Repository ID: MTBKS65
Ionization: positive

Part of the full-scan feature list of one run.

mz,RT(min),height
265.954,3.84,2.2e4
312.998,3.84,1.4e4
379.039,3.84,8.9e3
154.001,3.84,6.2e3
308.997,3.84,5.1e3
550.836,3.84,4.8e3
812.402,3.84,4.2e3
378.040,3.84,4.2e3
310.998,3.84,3.9e3
154.999,3.84,3.7e3
1218.520,3.84,3.5e3
810.477,3.84,3.4e3
267.953,3.84,3.2e3
310.007,3.84,2.9e3
267.946,3.84,2.8e3
608.781,3.84,1.8e3
1120.646,3.84,1.4e3
1107.706,3.87,2.9e3
311.005,3.87,2.4e3
1123.047,3.89,2.7e3
811.941,3.89,2.5e3
1115.024,4.03,4.0e3
311.999,4.03,3.5e3
307.989,4.06,4.8e3
304.629,4.06,3.7e3
405.455,4.06,2.3e3
154.000,4.09,6.1e3
405.698,4.09,4.3e3
203.096,4.09,3.1e3
1102.560,4.09,2.9e3
1101.558,4.09,2.6e3
609.326,4.09,2.4e3
550.827,4.09,2.4e3
1361.329,4.09,2.2e3
631.264,4.09,2.1e3
607.244,4.09,1.3e3
822.410,4.11,5.3e3
1103.619,4.11,2.7e3
843.409,4.11,1.7e3
1101.633,4.19,1.1e4
